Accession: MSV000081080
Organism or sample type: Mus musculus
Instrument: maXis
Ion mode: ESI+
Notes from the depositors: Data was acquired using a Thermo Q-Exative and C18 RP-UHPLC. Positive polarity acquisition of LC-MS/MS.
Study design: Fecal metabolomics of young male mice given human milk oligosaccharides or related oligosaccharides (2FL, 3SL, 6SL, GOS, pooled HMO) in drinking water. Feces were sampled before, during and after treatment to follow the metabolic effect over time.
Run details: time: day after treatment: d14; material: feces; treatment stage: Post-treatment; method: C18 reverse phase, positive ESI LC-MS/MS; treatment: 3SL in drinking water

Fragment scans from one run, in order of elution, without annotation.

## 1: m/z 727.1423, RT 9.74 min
strong (>30%): 727.142
weak (<5%): 115.076 117.091 350.214 377.211 388.236 403.243 410.249 432.260 678.102 678.779 679.117 681.433 711.447 723.470 724.128 724.447 725.470

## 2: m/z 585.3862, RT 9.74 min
strong (>30%): 585.386
weak (<5%): 103.073 115.072 117.088 233.174 289.170 313.188 361.216 389.246 402.252 447.285 448.294 491.320 506.329 546.361 550.339 563.378 583.878

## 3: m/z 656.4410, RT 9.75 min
strong (>30%): 133.086 186.121 313.196 380.240 389.245 403.242 432.263 433.267 435.251 438.278 447.285 461.782 490.306 493.294 505.330 519.326 653.416 653.754

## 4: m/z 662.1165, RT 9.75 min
strong (>30%): 117.089 175.132 319.169 377.208 389.246 429.276 435.256 447.287 461.286 505.327 519.325 548.351 563.366 577.372 621.412 658.426 658.756 659.096

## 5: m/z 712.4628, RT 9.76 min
strong (>30%): 712.463
weak (<5%): 115.075 117.090 175.129 395.237 403.234 482.305 535.335 637.397 663.431 663.766 664.103 679.435 692.783 709.451 709.778 709.966 710.105

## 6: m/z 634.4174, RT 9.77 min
strong (>30%): 634.416
medium (5-30%): 631.652
weak (<5%): 108.083 117.089 333.185 388.233 389.243 391.219 405.244 417.256 447.286 449.264 475.300 563.364 631.392 631.900 632.146 632.398

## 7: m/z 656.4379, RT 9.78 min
strong (>30%): 175.128 255.153 377.209 389.242 403.241 409.261 432.258 435.254 447.284 461.280 468.290 490.809 505.325 621.401 634.079 634.411 634.744 654.429

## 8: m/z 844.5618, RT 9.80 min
strong (>30%): 844.563
weak (<5%): 117.089 175.127 233.168 389.240 447.284 563.367 621.405 622.404 679.446 737.488 790.171 790.507 790.841 791.168 796.523 841.895 842.241

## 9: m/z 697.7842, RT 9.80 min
strong (>30%): 697.783
weak (<5%): 89.060 99.079 115.073 117.090 133.083 389.239 447.280 463.276 477.287 637.400 643.744 649.089 649.419 651.420 694.772 695.097 695.433

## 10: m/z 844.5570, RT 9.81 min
strong (>30%): 844.559
medium (5-30%): 790.504
weak (<5%): 117.088 175.128 371.231 389.242 447.280 505.320 563.359 564.363 621.398 679.440 737.488 790.166 790.833 791.163 791.514 841.894

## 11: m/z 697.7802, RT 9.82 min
strong (>30%): 697.779
weak (<5%): 89.059 117.089 177.107 359.207 361.209 374.216 381.230 389.244 417.249 446.268 447.280 453.273 463.274 505.318 649.085 649.417 694.758

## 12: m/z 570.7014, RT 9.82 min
strong (>30%): 570.701
weak (<5%): 99.077 117.089 184.888 313.193 371.226 380.741 389.236 438.778 445.259 447.273 467.293 505.318 554.346 566.731

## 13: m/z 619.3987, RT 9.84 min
strong (>30%): 619.398
medium (5-30%): 477.978 539.990 558.000
weak (<5%): 267.931 331.944 351.946 353.945 389.240 393.960 413.965 415.959 447.280 455.972 475.980 505.324 563.359 616.629

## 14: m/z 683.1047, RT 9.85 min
strong (>30%): 683.104
weak (<5%): 99.079 117.087 157.117 175.127 371.228 388.734 389.239 395.240 419.250 521.312 621.399 634.077 665.427 668.415 679.668 680.084 680.410

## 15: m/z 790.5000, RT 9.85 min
strong (>30%): 790.501
weak (<5%): 89.058 221.129 284.808 299.172 469.287 635.399 695.448 712.118 712.450 712.791 731.464 736.460 742.140 746.140 746.480 746.815 781.497

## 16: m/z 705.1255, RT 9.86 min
strong (>30%): 117.088 175.127 233.170 349.171 389.229 389.724 418.243 447.268 505.312 534.317 563.839 621.396 682.765 683.104 683.433 702.100 703.103 703.435

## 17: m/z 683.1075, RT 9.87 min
strong (>30%): 683.108
weak (<5%): 87.043 115.072 117.089 331.200 417.253 419.249 424.258 433.260 447.278 449.263 453.279 505.322 533.327 563.360 621.402 679.432 679.667

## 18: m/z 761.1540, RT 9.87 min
strong (>30%): 761.154
weak (<5%): 117.088 157.119 377.207 405.237 410.248 453.275 475.796 527.324 533.338 682.771 697.439 712.116 712.456 712.786 758.130 758.804 759.472

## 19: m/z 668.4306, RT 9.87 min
strong (>30%): 668.430
weak (<5%): 108.083 117.087 133.081 175.129 233.173 337.203 375.223 377.206 395.243 419.248 424.258 477.286 505.323 620.065 620.401 665.421 665.741

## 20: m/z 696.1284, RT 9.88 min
strong (>30%): 117.087 186.120 389.243 447.282 454.272 454.776 563.361 621.400 653.392 692.439 692.772 693.109
medium (5-30%): 305.151 313.191 367.210 433.265 505.324 693.436

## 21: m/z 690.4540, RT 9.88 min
strong (>30%): 173.091 305.152 313.190 363.192 380.239 389.236 396.231 425.249 447.277 454.269 467.292 483.292 505.323 512.313 512.816 668.092 668.431 679.441

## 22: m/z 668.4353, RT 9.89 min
strong (>30%): 668.435
weak (<5%): 89.060 99.079 117.090 133.084 313.188 347.195 352.209 361.212 366.225 377.203 419.249 438.270 447.285 497.307 505.316 526.327 621.402

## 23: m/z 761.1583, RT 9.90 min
strong (>30%): 761.158
weak (<5%): 115.074 117.087 157.119 419.249 424.259 476.800 593.391 697.439 706.786 707.114 712.114 712.459 712.801 713.129 723.470 757.996 758.480

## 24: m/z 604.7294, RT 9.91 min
strong (>30%): 604.728
weak (<5%): 115.072 117.088 186.117 255.149 313.193 331.207 371.225 377.234 389.247 402.250 431.270 447.286 460.292 491.311 505.320 549.352 563.365

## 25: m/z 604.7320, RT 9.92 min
strong (>30%): 604.731
weak (<5%): 115.074 331.203 375.230 380.240 389.242 400.251 402.255 409.264 429.277 431.270 433.270 447.292 489.322 491.308 505.333 549.348 563.369

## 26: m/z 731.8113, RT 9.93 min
strong (>30%): 731.813
weak (<5%): 99.079 115.075 117.089 133.086 233.168 424.271 453.282 461.288 493.289 497.320 677.764 682.778 683.118 683.448 683.785 712.130 729.465

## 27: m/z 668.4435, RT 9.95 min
strong (>30%): 668.444
weak (<5%): 115.073 117.090 331.205 352.208 381.233 389.244 391.225 409.264 447.288 449.272 468.296 505.331 507.310 563.370 565.351 621.414 623.401

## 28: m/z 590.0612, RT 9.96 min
strong (>30%): 590.060
weak (<5%): 108.085 117.087 175.133 331.206 342.214 351.222 371.234 380.243 389.249 390.250 409.266 447.286 467.299 505.330 561.357 563.372 587.625

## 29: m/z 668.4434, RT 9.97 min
strong (>30%): 668.443
weak (<5%): 117.090 133.085 331.206 333.183 380.240 381.232 389.247 391.225 409.260 410.253 439.276 447.288 449.269 467.303 505.333 563.369 621.412

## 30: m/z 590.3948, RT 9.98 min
strong (>30%): 590.394
weak (<5%): 108.086 117.090 157.098 175.130 313.196 331.202 380.242 389.246 400.255 409.260 429.277 438.274 447.290 467.310 496.831 505.331 563.368

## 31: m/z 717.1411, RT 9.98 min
strong (>30%): 717.140
weak (<5%): 108.085 115.074 117.089 347.197 391.223 395.246 410.249 419.259 423.262 475.296 504.819 637.407 668.092 668.443 668.784 669.109 695.446

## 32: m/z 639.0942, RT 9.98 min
strong (>30%): 639.092
weak (<5%): 99.080 108.083 117.090 233.174 389.248 402.247 419.262 447.287 453.289 477.302 505.331 535.342 563.370 621.419 636.156 636.391 637.079

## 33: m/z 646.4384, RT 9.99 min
strong (>30%): 117.088 313.197 347.198 351.220 359.223 380.239 388.238 389.248 405.242 409.267 417.262 417.762 446.279 446.784 447.288 475.298 505.328 637.409

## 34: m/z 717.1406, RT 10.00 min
strong (>30%): 717.141
weak (<5%): 99.079 117.091 133.085 313.194 380.240 391.230 424.270 447.287 463.283 489.298 490.314 519.325 651.430 653.431 668.778 679.454 709.466

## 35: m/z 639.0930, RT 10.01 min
strong (>30%): 639.093
weak (<5%): 108.086 115.073 157.120 175.130 331.202 351.219 361.215 389.246 419.257 429.288 447.289 454.297 477.296 482.307 505.330 621.412 637.404

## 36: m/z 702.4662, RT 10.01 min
strong (>30%): 702.465
weak (<5%): 87.045 117.092 191.128 388.240 417.253 419.257 445.280 446.282 447.293 453.288 463.281 475.299 511.331 653.763 654.437 695.450 699.446

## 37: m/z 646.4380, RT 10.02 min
strong (>30%): 117.090 359.219 371.234 379.236 380.240 380.745 388.238 389.243 405.241 409.263 409.763 417.262 438.284 446.278 447.287 463.283 467.301 504.321

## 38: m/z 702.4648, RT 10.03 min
strong (>30%): 702.465
weak (<5%): 87.044 99.078 115.074 117.090 175.131 388.240 395.237 417.257 446.282 447.288 453.289 460.286 477.302 653.771 654.108 695.450 699.462

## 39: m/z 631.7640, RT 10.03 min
strong (>30%): 117.090 255.154 361.216 366.224 371.238 380.242 389.246 395.249 409.263 419.256 424.266 447.290 453.286 453.789 460.294 477.298 482.310 482.812

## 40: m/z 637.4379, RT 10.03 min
strong (>30%): 331.204 380.241 389.248 390.246 419.257 424.772 447.287 448.289 467.300 482.808 505.331 535.341 563.369 593.381 621.413 634.904 635.157 635.406

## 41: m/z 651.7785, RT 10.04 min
strong (>30%): 563.370 648.422 648.759 649.095 649.415 649.668 649.914 650.172
medium (5-30%): 115.076 117.090 389.251 409.263 446.280 467.803 505.328 579.364 603.393 621.416

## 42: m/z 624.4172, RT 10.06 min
strong (>30%): 622.024 624.416
medium (5-30%): 540.000 558.013
weak (<5%): 331.210 393.967 413.972 415.969 455.982 475.987 477.984

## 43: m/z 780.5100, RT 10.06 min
strong (>30%): 780.513
weak (<5%): 99.077 115.077 417.261 432.259 439.269 519.830 521.327 535.336 570.363 579.360 709.475 726.464 731.483 731.812 732.145 732.482 777.527

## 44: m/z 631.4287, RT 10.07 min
strong (>30%): 157.121 205.143 255.154 337.207 361.213 366.230 380.243 389.247 415.261 419.258 424.269 424.769 447.289 453.288 477.294 482.307 496.320 535.337

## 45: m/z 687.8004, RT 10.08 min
strong (>30%): 687.802
weak (<5%): 115.076 255.162 371.237 389.249 409.269 431.785 447.294 460.302 477.305 493.299 497.319 503.319 505.338 563.375 621.421 638.764 639.094

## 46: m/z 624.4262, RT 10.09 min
strong (>30%): 622.034 624.426
medium (5-30%): 540.009
weak (<5%): 331.956 393.974 413.980 433.278 455.990 475.996 477.992 491.325 505.339 558.018 621.420

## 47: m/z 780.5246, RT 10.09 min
strong (>30%): 780.524
weak (<5%): 115.075 151.085 188.097 331.208 419.260 431.282 454.279 520.329 687.468 687.799 702.131 702.478 717.143 731.489 736.501 777.543 778.542

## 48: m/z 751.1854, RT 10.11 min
strong (>30%): 751.186
medium (5-30%): 702.489
weak (<5%): 99.083 115.078 157.124 377.224 432.286 497.329 504.338 584.391 687.828 697.148 697.475 702.154 702.820 703.155 703.488 748.175

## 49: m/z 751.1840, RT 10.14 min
strong (>30%): 751.185
weak (<5%): 117.092 133.090 395.255 405.254 417.262 431.286 432.281 447.289 519.346 548.366 688.144 696.804 702.144 702.486 702.818 703.148 749.535

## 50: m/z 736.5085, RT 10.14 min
strong (>30%): 736.510
medium (5-30%): 687.473 688.139
weak (<5%): 115.078 117.093 361.227 405.255 417.273 419.270 453.310 468.802 477.312 489.310 673.129 687.805 688.482 709.487 717.159

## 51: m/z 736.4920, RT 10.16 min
strong (>30%): 736.493
medium (5-30%): 688.127
weak (<5%): 89.057 108.083 117.090 361.220 388.248 395.243 410.258 447.295 468.292 475.301 482.305 635.400 687.464 687.791 688.462 697.448

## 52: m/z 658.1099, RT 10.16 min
strong (>30%): 658.109
weak (<5%): 108.085 115.076 117.091 175.133 347.203 361.219 389.247 419.263 438.284 447.288 477.309 511.833 563.376 593.389 609.743 610.075 621.418

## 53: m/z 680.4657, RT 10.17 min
strong (>30%): 117.090 186.122 233.175 313.196 342.215 389.247 409.263 410.256 439.277 439.772 447.287 467.305 497.317 526.338 563.375 658.106 658.444 658.775

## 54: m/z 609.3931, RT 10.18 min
strong (>30%): 609.393
weak (<5%): 117.088 331.199 380.231 380.736 389.239 409.258 409.757 438.273 439.271 447.278 466.288 496.315 496.821 505.321 506.321 525.335 563.359

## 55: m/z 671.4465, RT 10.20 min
strong (>30%): 117.086 175.126 313.187 347.192 359.207 388.226 389.239 405.232 409.249 417.250 438.270 447.275 475.289 505.318 563.357 579.360 621.399 668.092

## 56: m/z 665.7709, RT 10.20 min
strong (>30%): 117.088 330.185 380.237 388.228 389.236 405.229 409.254 417.247 438.274 446.269 446.776 447.278 467.293 475.287 504.307 505.321 521.310 664.161

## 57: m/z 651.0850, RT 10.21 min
strong (>30%): 117.085 175.125 361.199 366.216 380.226 389.230 390.232 395.737 409.245 419.239 424.249 438.266 447.270 453.271 467.283 477.281 482.289 496.804

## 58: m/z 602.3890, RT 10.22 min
strong (>30%): 175.124 313.184 331.192 342.204 351.209 380.226 380.731 389.232 409.247 410.252 438.265 438.764 447.270 467.284 496.302 503.301 505.309 554.342

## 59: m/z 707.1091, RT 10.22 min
strong (>30%): 707.109
medium (5-30%): 658.746
weak (<5%): 117.084 175.126 233.166 361.198 424.753 453.265 475.277 482.291 491.298 503.305 535.324 651.403 658.076 658.412 659.079 687.415

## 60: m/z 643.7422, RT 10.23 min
strong (>30%): 643.739
weak (<5%): 108.080 117.086 175.125 291.204 295.187 373.215 389.230 402.237 409.248 431.258 433.258 438.266 447.278 477.277 496.300 505.313 607.374
